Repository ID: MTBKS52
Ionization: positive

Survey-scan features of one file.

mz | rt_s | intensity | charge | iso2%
707.495 | 836 | 9.1e0 | - | -
110.017 | 836 | 1.9e1 | - | -
113.016 | 837 | 3.6e1 | - | -
598.492 | 837 | 8.3e0 | - | -
113.966 | 837 | 1.7e1 | - | -
117.964 | 837 | 1.3e1 | - | -
101.068 | 838 | 1.6e1 | - | -
145.957 | 838 | 2.7e1 | - | -
241.883 | 838 | 1.9e1 | - | -
707.495 | 838 | 9.1e0 | - | -
110.514 | 838 | 4.1e0 | - | -
526.432 | 839 | 1.3e1 | - | -
145.962 | 839 | 2.3e1 | - | -
574.541 | 839 | 4.1e0 | - | -
927.253 | 839 | 3.0e0 | - | -
182.966 | 840 | 3.5e1 | - | -
614.476 | 840 | 1.8e1 | - | -
115.969 | 840 | 1.7e1 | - | -
101.008 | 840 | 1.1e1 | - | -
752.515 | 840 | 4.1e0 | - | -
223.987 | 840 | 3.4e1 | - | -
454.444 | 840 | 5.1e0 | - | -
141.986 | 841 | 2.8e1 | - | -
284.917 | 841 | 2.2e1 | - | -
154.971 | 841 | 1.0e1 | - | -
186.986 | 841 | 4.1e1 | - | -
185.985 | 841 | 1.1e1 | - | -
243.884 | 842 | 4.2e1 | - | -
110.020 | 842 | 2.2e1 | - | -
702.521 | 842 | 1.0e1 | - | -
537.170 | 842 | 8.6e0 | - | -
138.980 | 842 | 7.1e0 | - | -
271.098 | 842 | 2.2e1 | - | -
100.013 | 842 | 2.1e1 | - | -
570.452 | 842 | 1.3e1 | - | -
378.344 | 842 | 1.2e1 | - | -
355.282 | 842 | 9.1e0 | - | -
140.997 | 843 | 4.0e1 | - | -
241.887 | 843 | 2.3e1 | - | -
158.961 | 843 | 1.7e1 | - | -
352.325 | 843 | 1.1e1 | - | -
130.973 | 843 | 7.2e0 | - | -
102.131 | 844 | 1.3e1 | - | -
223.992 | 844 | 2.6e1 | - | -
570.467 | 844 | 1.2e1 | - | -
142.988 | 845 | 1.7e1 | - | -
167.988 | 845 | 8.1e0 | - | -
483.270 | 846 | 3.0e1 | - | -
145.952 | 846 | 2.7e1 | - | -
284.917 | 846 | 2.1e1 | - | -
702.541 | 846 | 1.3e1 | - | -
751.529 | 846 | 9.1e0 | - | -
378.365 | 846 | 1.1e1 | - | -
138.978 | 847 | 1.2e1 | - | -
144.981 | 847 | 1.7e1 | - | -
506.259 | 847 | 1.6e1 | - | -
154.971 | 847 | 1.4e1 | - | -
284.911 | 848 | 1.7e1 | - | -
261.217 | 848 | 5.1e0 | - | -
578.198 | 849 | 1.2e1 | - | -
540.192 | 849 | 2.4e1 | - | -
270.600 | 850 | 1.6e1 | - | -
712.482 | 850 | 1.2e1 | - | -
117.959 | 850 | 9.1e0 | - | -
203.001 | 851 | 6.6e0 | - | -
146.979 | 851 | 6.1e0 | - | -
592.587 | 851 | 4.1e0 | - | -
734.449 | 851 | 1.1e1 | - | -
610.611 | 851 | 7.1e0 | - | -
101.068 | 852 | 2.4e1 | - | -
537.189 | 852 | 1.4e1 | - | -
140.467 | 852 | 3.0e0 | - | -
549.425 | 852 | 2.2e1 | - | -
241.886 | 852 | 2.1e1 | - | -
335.159 | 852 | 1.7e1 | - | -
112.087 | 852 | 7.1e0 | - | -
570.456 | 853 | 1.8e1 | - | -
497.302 | 853 | 1.3e1 | - | -
580.568 | 853 | 6.1e0 | - | -
733.454 | 854 | 2.6e1 | - | -
384.197 | 854 | 1.8e1 | - | -
302.983 | 854 | 1.4e1 | - | -
101.072 | 854 | 2.7e1 | - | -
271.193 | 855 | 9.5e0 | - | -
511.222 | 855 | 8.1e0 | - | -
161.975 | 855 | 7.1e0 | - | -
747.577 | 855 | 5.1e0 | - | -
182.965 | 856 | 4.2e1 | - | -
113.014 | 856 | 3.2e1 | - | -
617.423 | 856 | 2.3e1 | - | -
633.413 | 856 | 3.2e1 | - | -
438.396 | 856 | 1.0e1 | - | -
616.405 | 857 | 1.4e1 | - | -
314.279 | 857 | 1.1e1 | - | -
115.967 | 857 | 2.8e1 | - | -
284.917 | 857 | 2.6e1 | - | -
593.586 | 857 | 5.1e0 | - | -
186.978 | 858 | 3.0e1 | - | -
165.988 | 858 | 1.5e1 | - | -
263.244 | 858 | 1.1e1 | - | -
102.131 | 858 | 1.1e1 | - | -
494.466 | 858 | 7.1e0 | - | -
672.496 | 858 | 1.2e1 | - | -
554.450 | 858 | 7.2e0 | - | -
689.150 | 858 | 4.1e0 | - | -
526.440 | 859 | 1.7e1 | - | -
384.192 | 859 | 1.0e1 | - | -
100.955 | 859 | 6.1e0 | - | -
101.511 | 860 | 1.2e1 | - | -
317.219 | 860 | 4.1e0 | - | -
483.275 | 860 | 2.7e1 | - | -
685.119 | 860 | 1.2e1 | - | -
100.950 | 860 | 4.1e0 | - | -
965.546 | 861 | 1.3e1 | - | -
101.074 | 861 | 2.2e1 | - | -
141.959 | 861 | 2.1e1 | - | -
578.190 | 861 | 1.4e1 | - | -
295.891 | 861 | 6.1e0 | - | -
524.517 | 861 | 5.4e0 | - | -
490.458 | 862 | 6.1e0 | - | -
1023.474 | 862 | 5.1e0 | - | -
244.880 | 863 | 1.1e1 | - | -
492.453 | 863 | 9.1e0 | - | -
481.466 | 863 | 4.1e0 | - | -
167.986 | 863 | 4.1e0 | - | -
245.887 | 863 | 2.6e1 | - | -
487.360 | 863 | 2.0e1 | - | -
100.013 | 863 | 1.9e1 | - | -
506.272 | 863 | 1.5e1 | - | -
178.996 | 863 | 1.0e1 | - | -
536.182 | 863 | 9.1e0 | - | -
112.968 | 863 | 5.1e0 | - | -
443.334 | 864 | 1.8e1 | - | -
494.803 | 864 | 5.1e0 | - | -
114.016 | 864 | 1.6e1 | - | -
286.919 | 864 | 1.2e1 | - | -
568.568 | 864 | 7.1e0 | - | -
142.991 | 865 | 1.7e1 | - | -
138.980 | 865 | 1.5e1 | - | -
149.952 | 865 | 4.1e0 | - | -
182.969 | 865 | 3.7e1 | - | -
507.278 | 865 | 2.3e1 | - | -
564.547 | 865 | 1.2e1 | - | -
620.626 | 865 | 8.6e0 | - | -
102.506 | 865 | 5.0e0 | - | -
101.070 | 866 | 2.5e1 | - | -
391.281 | 866 | 9.1e0 | - | -
146.967 | 866 | 5.1e0 | - | -
156.995 | 866 | 1.1e1 | - | -
154.965 | 866 | 9.9e0 | - | -
291.116 | 866 | 8.1e0 | - | -
369.168 | 866 | 5.1e0 | - | -
312.259 | 867 | 1.3e1 | - | -
454.414 | 867 | 7.6e0 | - | -
965.530 | 867 | 6.1e0 | - | -
103.958 | 867 | 5.1e0 | - | -
399.302 | 867 | 1.2e1 | - | -
185.987 | 867 | 1.0e1 | - | -
182.202 | 867 | 8.1e0 | - | -
440.407 | 867 | 5.1e0 | - | -
511.269 | 867 | 3.0e0 | - | -
467.271 | 868 | 2.7e1 | - | -
507.269 | 868 | 2.1e1 | - | -
422.383 | 868 | 1.6e1 | - | -
111.406 | 868 | 3.0e0 | - | -
480.448 | 868 | 1.0e1 | - | -
438.390 | 868 | 8.1e0 | - | -
546.501 | 868 | 5.1e0 | - | -
284.916 | 869 | 3.1e1 | - | -
338.341 | 869 | 1.3e1 | - | -
207.026 | 869 | 5.1e0 | - | -
778.543 | 869 | 1.7e1 | - | -
302.981 | 869 | 1.6e1 | - | -
113.966 | 869 | 1.0e1 | - | -
578.575 | 869 | 9.1e0 | - | -
101.964 | 869 | 8.1e0 | - | -
619.439 | 869 | 7.3e0 | - | -
468.467 | 869 | 7.1e0 | - | -
109.518 | 869 | 4.1e0 | - | -
271.098 | 870 | 2.2e1 | - | -
110.017 | 870 | 1.4e1 | - | -
554.441 | 870 | 7.1e0 | - | -
495.499 | 870 | 6.1e0 | - | -
522.488 | 871 | 8.1e0 | - | -
483.280 | 871 | 2.3e1 | - | -
588.558 | 871 | 7.1e0 | - | -
102.091 | 871 | 4.9e0 | - | -
146.981 | 872 | 1.3e1 | - | -
537.198 | 872 | 9.1e0 | - | -
178.992 | 872 | 8.1e0 | - | -
662.646 | 872 | 6.1e0 | - | -
215.896 | 872 | 5.1e0 | - | -
406.283 | 872 | 5.1e0 | - | -
245.886 | 872 | 3.3e1 | - | -
290.611 | 872 | 1.9e1 | - | -
144.987 | 872 | 1.6e1 | - | -
300.963 | 872 | 5.2e0 | - | -
608.609 | 873 | 1.2e1 | - | -
161.971 | 873 | 8.4e0 | - | -
496.490 | 873 | 7.1e0 | - | -
548.505 | 873 | 6.8e0 | - | -
542.207 | 873 | 1.5e1 | - | -
114.072 | 873 | 7.1e0 | - | -
483.271 | 874 | 1.6e1 | - | -
101.007 | 874 | 1.4e1 | - | -
510.495 | 874 | 9.3e0 | - | -
504.451 | 874 | 9.1e0 | - | -
539.550 | 874 | 8.1e0 | - | -
642.125 | 874 | 5.1e0 | - | -
223.993 | 874 | 3.0e1 | - | -
291.609 | 874 | 1.3e1 | - | -
1021.484 | 874 | 4.1e0 | - | -
485.293 | 875 | 1.8e1 | - | -
576.551 | 875 | 8.1e0 | - | -
111.588 | 875 | 6.2e0 | - | -
141.982 | 876 | 3.5e1 | - | -
256.268 | 876 | 3.2e1 | - | -
483.277 | 876 | 3.0e1 | - | -
702.538 | 876 | 8.1e0 | - | -
158.963 | 877 | 1.9e1 | - | -
110.019 | 877 | 1.9e1 | - | -
102.127 | 877 | 1.1e1 | - | -
112.518 | 877 | 3.9e1 | - | -
270.093 | 877 | 3.4e1 | - | -
578.212 | 877 | 8.8e0 | - | -
561.532 | 877 | 6.1e0 | - | -
156.989 | 878 | 1.1e1 | - | -
101.505 | 878 | 1.0e1 | - | -
602.562 | 878 | 9.1e0 | - | -
186.983 | 878 | 3.5e1 | - | -
284.916 | 878 | 3.2e1 | - | -
165.990 | 878 | 1.6e1 | - | -
642.517 | 878 | 6.1e0 | - | -
114.079 | 878 | 4.8e0 | - | -
140.958 | 879 | 6.4e0 | - | -
137.972 | 879 | 6.1e0 | - | -
528.565 | 879 | 5.1e0 | - | -
468.475 | 879 | 1.4e1 | - | -
321.196 | 879 | 7.1e0 | - | -
112.085 | 879 | 6.7e0 | - | -
541.191 | 880 | 3.2e1 | - | -
659.289 | 880 | 2.2e1 | - | -
115.965 | 880 | 2.1e1 | - | -
117.962 | 880 | 1.2e1 | - | -
138.977 | 880 | 1.4e1 | - | -
113.963 | 880 | 1.1e1 | - | -
273.163 | 880 | 7.1e0 | - | -
140.995 | 881 | 3.1e1 | - | -
737.380 | 881 | 1.5e1 | - | -
779.541 | 881 | 1.1e1 | - | -
487.364 | 881 | 9.1e0 | - | -
655.336 | 881 | 1.2e1 | - | -
542.584 | 881 | 3.0e0 | - | -
142.991 | 882 | 2.0e1 | - | -
540.194 | 882 | 1.8e1 | - | -
496.478 | 882 | 1.3e1 | - | -
388.146 | 882 | 8.1e0 | - | -
778.552 | 882 | 2.2e1 | - | -
302.984 | 882 | 1.9e1 | - | -
271.096 | 883 | 2.1e1 | - | -
506.470 | 883 | 1.4e1 | - | -
338.337 | 883 | 1.3e1 | - | -
537.198 | 883 | 1.2e1 | - | -
256.911 | 883 | 1.0e1 | - | -
270.098 | 883 | 4.0e1 | - | -
507.261 | 884 | 2.2e1 | - | -
125.973 | 884 | 9.1e0 | - | -
586.513 | 884 | 8.1e0 | - | -
182.969 | 884 | 4.2e1 | - | -
145.959 | 884 | 3.0e1 | - | -
467.284 | 885 | 2.2e1 | - | -
115.969 | 885 | 1.7e1 | - | -
291.609 | 885 | 1.3e1 | - | -
154.967 | 885 | 8.1e0 | - | -
156.989 | 886 | 7.8e0 | - | -
167.988 | 886 | 4.1e0 | - | -
108.520 | 886 | 3.0e0 | - | -
245.884 | 886 | 3.4e1 | - | -
467.275 | 886 | 2.5e1 | - | -
556.488 | 886 | 8.1e0 | - | -
128.955 | 886 | 5.4e0 | - | -
528.558 | 886 | 5.3e0 | - | -
102.129 | 887 | 1.1e1 | - | -
140.473 | 887 | 8.1e0 | - | -
568.594 | 887 | 1.3e1 | - | -
311.260 | 888 | 3.9e1 | - | -
114.015 | 888 | 1.1e1 | - | -
165.989 | 888 | 1.8e1 | - | -
660.633 | 888 | 1.4e1 | - | -
641.133 | 888 | 1.2e1 | - | -
685.133 | 888 | 9.1e0 | - | -
468.459 | 889 | 1.3e1 | - | -
779.561 | 889 | 1.1e1 | - | -
590.592 | 889 | 1.1e1 | - | -
525.515 | 889 | 9.0e0 | - | -
778.523 | 889 | 2.6e1 | - | -
302.985 | 889 | 1.9e1 | - | -
101.009 | 889 | 1.4e1 | - | -
592.594 | 890 | 1.7e1 | - | -
641.117 | 890 | 9.1e0 | - | -
448.260 | 890 | 3.3e1 | - | -
270.600 | 891 | 1.2e1 | - | -
778.540 | 891 | 2.1e1 | - | -
138.980 | 892 | 1.4e1 | - | -
616.596 | 892 | 1.3e1 | - | -
560.514 | 892 | 1.2e1 | - | -
114.083 | 892 | 5.1e0 | - | -
102.509 | 892 | 5.1e0 | - | -
578.568 | 892 | 1.7e1 | - | -
453.780 | 892 | 1.3e1 | - | -
637.318 | 893 | 1.7e1 | - | -
552.544 | 893 | 1.6e1 | - | -
338.342 | 893 | 1.4e1 | - | -
482.466 | 893 | 1.3e1 | - | -
113.965 | 893 | 1.3e1 | - | -
687.118 | 893 | 1.2e1 | - | -
433.240 | 893 | 6.9e0 | - | -
270.099 | 894 | 3.1e1 | - | -
282.283 | 894 | 2.5e1 | - | -
624.651 | 894 | 1.1e1 | - | -
535.520 | 894 | 9.1e0 | - | -
621.589 | 894 | 7.2e0 | - | -
506.245 | 895 | 1.4e1 | - | -
182.193 | 895 | 1.0e1 | - | -
546.498 | 895 | 1.4e1 | - | -
507.483 | 895 | 1.1e1 | - | -
137.963 | 895 | 1.0e1 | - | -
311.261 | 896 | 2.2e1 | - | -
506.468 | 896 | 1.6e1 | - | -
466.443 | 896 | 1.4e1 | - | -
582.600 | 896 | 1.1e1 | - | -
313.272 | 896 | 2.9e1 | - | -
715.198 | 896 | 1.5e1 | - | -
604.577 | 896 | 1.5e1 | - | -
466.263 | 897 | 2.4e1 | - | -
632.619 | 897 | 1.7e1 | - | -
590.557 | 897 | 1.1e1 | - | -
563.542 | 897 | 8.7e0 | - | -
337.173 | 897 | 1.0e1 | - | -
540.541 | 898 | 1.4e1 | - | -
592.584 | 898 | 1.8e1 | - | -
658.631 | 898 | 9.1e0 | - | -
597.627 | 898 | 7.1e0 | - | -
629.592 | 898 | 5.1e0 | - | -
494.470 | 899 | 2.0e1 | - | -
565.553 | 899 | 1.2e1 | - | -
247.882 | 899 | 1.1e1 | - | -
147.953 | 899 | 8.1e0 | - | -
154.968 | 899 | 1.1e1 | - | -
505.248 | 900 | 3.6e1 | - | -
241.891 | 900 | 2.5e1 | - | -
337.172 | 900 | 1.9e1 | - | -
646.615 | 900 | 1.5e1 | - | -
285.906 | 900 | 1.3e1 | - | -
578.192 | 900 | 1.2e1 | - | -
595.596 | 900 | 8.1e0 | - | -
153.964 | 900 | 7.9e0 | - | -
145.955 | 901 | 4.1e1 | - | -
606.610 | 901 | 1.8e1 | - | -
716.710 | 901 | 9.1e0 | - | -
576.555 | 901 | 1.9e1 | - | -
244.885 | 902 | 2.4e1 | - | -
536.517 | 902 | 2.1e1 | - | -
102.507 | 902 | 1.7e1 | - | -
124.959 | 902 | 7.8e0 | - | -
558.709 | 902 | 7.1e0 | - | -
105.959 | 902 | 4.1e0 | - | -
244.889 | 902 | 3.1e1 | - | -
291.889 | 902 | 1.2e1 | - | -
546.508 | 903 | 1.8e1 | - | -
562.539 | 903 | 1.7e1 | - | -
156.983 | 903 | 1.6e1 | - | -
466.265 | 903 | 1.2e1 | - | -
188.980 | 903 | 8.1e0 | - | -
507.272 | 903 | 2.6e1 | - | -
112.972 | 903 | 1.1e1 | - | -
672.615 | 903 | 9.1e0 | - | -
102.083 | 903 | 9.1e0 | - | -
589.556 | 903 | 8.1e0 | - | -
100.151 | 903 | 5.5e0 | - | -
110.019 | 904 | 2.9e1 | - | -
632.639 | 904 | 2.1e1 | - | -
539.203 | 904 | 2.0e1 | - | -
103.956 | 904 | 1.6e1 | - | -
112.712 | 904 | 1.1e1 | - | -
112.185 | 904 | 4.1e0 | - | -
102.131 | 904 | 1.7e1 | - | -
715.200 | 904 | 1.4e1 | - | -
356.835 | 904 | 1.3e1 | - | -
246.881 | 905 | 1.3e1 | - | -
142.993 | 905 | 3.5e1 | - | -
313.909 | 905 | 2.3e1 | - | -
618.600 | 905 | 1.5e1 | - | -
100.087 | 905 | 7.8e0 | - | -
494.815 | 906 | 2.6e1 | - | -
338.341 | 906 | 2.4e1 | - | -
156.990 | 906 | 1.9e1 | - | -
590.557 | 906 | 1.7e1 | - | -
149.029 | 906 | 1.4e1 | - | -
510.505 | 907 | 2.5e1 | - | -
